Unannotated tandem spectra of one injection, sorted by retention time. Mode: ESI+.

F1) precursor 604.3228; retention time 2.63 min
- 604.322 100
- 206.115 23
- 454.272 12
- 550.280 9
- 602.358 8
- 520.275 7
- 442.272 6
- 601.346 6
- 602.239 6
- 586.315 5
- 602.266 5
- 521.293 5
- 535.220 4
- 213.157 4
- 602.069 4
- 185.164 4
- 331.043 4
- 409.142 4

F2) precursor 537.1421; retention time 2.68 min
- 241.035 100
- 389.087 91
- 371.080 85
- 223.027 83
- 187.005 48
- 205.014 45
- 224.031 23
- 390.087 22
- 365.137 20
- 372.076 18
- 534.243 18
- 535.270 16
- 265.070 15
- 177.106 13
- 475.169 13
- 535.222 13
- 155.085 12
- 437.194 12

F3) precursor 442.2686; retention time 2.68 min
- 442.271 100
- 206.115 56
- 294.220 15
- 220.132 15
- 120.081 11
- 277.194 10
- 205.127 10
- 253.042 10
- 86.096 9
- 301.160 9
- 185.129 8
- 276.207 7
- 423.224 7
- 155.077 7
- 202.104 7
- 183.083 7
- 241.154 7
- 251.121 7

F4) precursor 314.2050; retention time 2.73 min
- 314.207 100
- 185.126 22
- 172.106 19
- 157.130 13
- 86.098 5
- 132.101 4
- 251.072 4
- 312.179 4
- 285.099 3
- 201.120 3
- 283.112 3
- 167.077 3
- 268.165 3
- 312.293 2
- 295.147 2
- 97.102 2
- 254.162 2
- 300.849 2

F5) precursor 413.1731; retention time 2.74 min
- 250.144 100
- 411.240 40
- 411.190 36
- 204.138 34
- 162.090 34
- 176.067 34
- 233.136 30
- 411.283 29
- 232.128 27
- 86.098 26
- 413.169 26
- 190.123 25
- 187.138 25
- 202.121 24
- 120.081 23
- 228.169 22
- 283.051 21
- 393.060 20

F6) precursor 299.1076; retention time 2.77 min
- 299.108 100
- 171.103 13
- 256.104 13
- 133.837 9
- 116.070 7
- 129.086 7
- 205.992 7
- 277.123 7
- 151.151 6
- 201.147 6
- 143.091 6
- 192.097 6
- 143.115 6
- 197.120 6
- 256.293 6
- 165.139 6
- 212.034 6
- 238.110 6

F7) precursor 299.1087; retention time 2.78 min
- 299.110 100
- 297.181 19
- 196.125 18
- 84.078 18
- 297.117 16
- 256.106 16
- 297.151 15
- 177.106 15
- 257.052 14
- 129.101 14
- 159.111 14
- 234.103 14
- 247.129 14
- 202.060 13
- 213.074 13
- 236.094 13
- 175.088 13
- 241.108 13

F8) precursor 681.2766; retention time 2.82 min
- 337.138 100
- 319.127 95
- 301.115 64
- 259.105 39
- 204.061 28
- 313.119 23
- 320.128 22
- 681.285 18
- 681.266 17
- 302.119 17
- 345.145 16
- 338.135 15
- 146.059 12
- 678.287 12
- 421.132 12
- 663.275 11
- 140.069 9
- 335.122 8

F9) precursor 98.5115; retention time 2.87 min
- 96.010 100
- 87.006 98
- 97.009 51
- 95.011 31
- 90.947 29

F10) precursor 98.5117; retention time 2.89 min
- 96.007 100
- 87.004 56

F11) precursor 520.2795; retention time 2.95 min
- 520.282 100
- 206.117 53
- 220.132 19
- 425.241 18
- 211.144 16
- 207.118 15
- 120.079 13
- 129.101 12
- 458.197 11
- 130.086 11
- 149.057 10
- 194.150 10
- 205.044 10
- 380.149 9
- 507.497 9
- 84.083 9
- 347.072 9
- 517.227 9

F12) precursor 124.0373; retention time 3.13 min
- 124.038 100
- 90.948 14
- 79.052 12
- 99.945 7
- 84.959 7
- 113.963 5

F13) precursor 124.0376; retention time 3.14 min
- 124.039 100
- 112.027 7
- 108.955 5
- 84.960 5
- 100.945 4
- 113.949 4
- 79.055 3

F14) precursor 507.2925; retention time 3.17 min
- 159.111 100
- 187.103 86
- 445.256 70
- 120.079 38
- 157.091 32
- 505.221 28
- 505.262 27
- 237.154 26
- 505.191 25
- 129.100 25
- 217.133 25
- 171.090 23
- 361.168 23
- 504.281 22
- 202.090 21
- 488.269 21
- 130.087 20
- 204.092 19

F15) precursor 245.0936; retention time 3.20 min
- 245.094 100
- 162.024 18
- 142.063 17
- 144.008 10
- 199.093 9
- 143.113 9
- 235.047 9
- 170.031 8
- 202.969 8
- 184.080 8
- 143.067 8
- 177.002 8
- 212.098 8
- 197.101 7
- 175.078 7
- 223.053 7
- 127.113 7
- 232.097 7

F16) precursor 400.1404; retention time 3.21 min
- 400.136 100
- 398.154 40
- 266.113 29
- 311.095 26
- 84.081 25
- 398.196 25
- 339.113 24
- 398.276 24
- 211.080 19
- 398.120 19
- 120.077 18
- 392.880 18
- 168.074 16
- 285.081 16
- 390.247 15
- 171.118 15
- 238.199 15
- 153.067 14

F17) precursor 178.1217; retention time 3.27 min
- 178.118 100
- 119.047 29
- 149.012 24
- 140.064 20
- 167.023 18
- 167.079 15
- 163.114 14
- 155.027 12
- 135.033 11
- 147.957 11
- 168.066 9

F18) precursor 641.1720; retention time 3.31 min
- 181.047 100
- 209.079 50
- 167.067 27
- 177.030 13
- 210.081 12
- 182.048 11
- 600.110 11
- 568.282 10
- 633.829 10
- 639.211 10
- 500.565 10
- 177.047 9
- 625.317 9
- 639.568 9
- 333.269 9
- 131.086 9
- 337.122 9
- 245.997 8

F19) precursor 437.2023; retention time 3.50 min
- 437.204 100
- 435.242 7
- 167.070 5
- 388.254 5
- 86.094 4
- 263.079 4
- 417.116 4
- 310.206 4
- 234.025 4
- 273.908 4
- 197.798 4
- 246.094 4
- 281.089 4
- 309.077 3
- 370.717 3
- 181.050 3
- 374.179 3
- 430.221 3

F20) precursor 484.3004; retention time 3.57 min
- 484.299 100
- 482.284 10
- 438.299 9
- 212.085 3
- 439.302 3
- 110.069 3
- 481.552 3
- 439.131 3
- 466.291 3
- 187.002 3
- 187.075 3
- 138.058 2
- 187.156 2
- 258.939 2
- 198.082 2
- 201.133 2
- 132.102 2
- 343.060 2

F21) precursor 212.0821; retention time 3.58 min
- 212.082 100
- 205.020 13
- 160.077 9
- 93.930 6
- 186.021 6
- 165.156 6
- 125.984 5
- 197.060 4
- 188.137 4
- 203.075 4
- 148.115 4
- 166.852 4
- 178.070 4
- 183.087 4
- 179.143 4
- 190.158 4
- 133.101 3
- 150.102 3

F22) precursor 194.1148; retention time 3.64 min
- 194.117 100
- 135.042 28
- 183.077 17
- 120.018 17
- 170.059 16
- 188.967 14
- 100.988 13
- 164.979 13
- 152.926 12

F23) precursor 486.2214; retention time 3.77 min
- 484.299 100
- 349.138 12
- 486.219 10
- 211.132 10
- 229.155 8
- 438.286 8
- 261.124 7
- 288.108 5
- 326.008 5
- 466.269 5
- 233.152 5
- 421.277 5
- 296.171 5
- 483.302 5
- 337.049 4
- 175.069 4
- 320.113 4
- 128.041 4

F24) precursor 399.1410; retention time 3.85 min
- 399.143 100
- 397.251 21
- 397.301 14
- 381.180 9
- 327.695 9
- 279.178 8
- 218.051 8
- 246.151 8
- 397.184 8
- 377.258 7
- 381.234 7
- 218.092 7
- 86.098 7
- 216.138 7
- 240.140 7
- 96.078 6
- 229.117 6
- 393.749 6

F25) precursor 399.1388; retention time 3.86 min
- 399.140 100
- 397.216 25
- 391.151 19
- 397.267 17
- 319.199 15
- 205.053 14
- 163.069 13
- 113.065 13
- 244.054 13
- 271.095 12
- 380.260 12
- 238.136 12
- 397.179 12
- 195.017 11
- 283.194 11
- 308.000 11
- 236.915 11
- 307.099 11

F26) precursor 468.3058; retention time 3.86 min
- 468.313 100
- 156.076 32
- 466.284 30
- 448.225 27
- 161.061 24
- 420.281 22
- 86.095 19
- 334.064 19
- 448.133 18
- 145.105 17
- 327.099 17
- 421.694 17
- 117.999 17
- 299.235 16
- 171.059 16
- 189.095 15
- 258.084 15
- 466.160 15

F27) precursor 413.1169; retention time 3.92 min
- 411.104 100
- 411.269 7
- 356.060 5
- 395.199 5
- 129.103 5
- 313.231 4
- 411.191 4
- 339.219 4
- 217.081 4
- 402.194 4
- 280.964 3
- 149.060 3
- 362.049 3
- 397.242 3
- 156.980 3
- 203.109 3
- 271.205 3
- 123.078 3

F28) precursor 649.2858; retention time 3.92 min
- 617.263 100
- 649.282 78
- 618.251 33
- 417.168 29
- 167.067 26
- 303.125 25
- 177.049 24
- 84.049 22
- 245.123 22
- 647.364 22
- 477.197 21
- 86.092 21
- 516.541 20
- 181.049 20
- 254.098 20
- 478.240 20
- 646.316 20
- 647.245 20

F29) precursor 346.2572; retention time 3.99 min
- 346.253 100
- 173.114 26
- 147.114 20
- 273.797 18
- 339.831 14
- 109.101 13
- 287.047 13
- 135.115 12
- 265.191 12
- 308.177 11
- 84.083 11
- 254.933 11
- 142.124 11
- 202.047 11
- 309.145 11
- 273.178 10
- 344.228 10
- 325.073 9

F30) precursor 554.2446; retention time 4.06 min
- 554.245 100
- 536.235 18
- 518.223 14
- 537.236 13
- 500.204 8
- 480.285 7
- 538.236 6
- 388.163 5
- 284.059 4
- 502.217 4
- 344.107 4
- 120.058 4
- 226.038 4
- 498.214 4
- 506.221 4
- 190.051 4
- 225.083 4
- 225.166 4

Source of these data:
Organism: Mus musculus
MS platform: maXis
Preparation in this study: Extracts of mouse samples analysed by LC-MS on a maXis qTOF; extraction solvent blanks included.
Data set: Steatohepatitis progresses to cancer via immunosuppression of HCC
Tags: HCC, NAFLD, NASH
Accession: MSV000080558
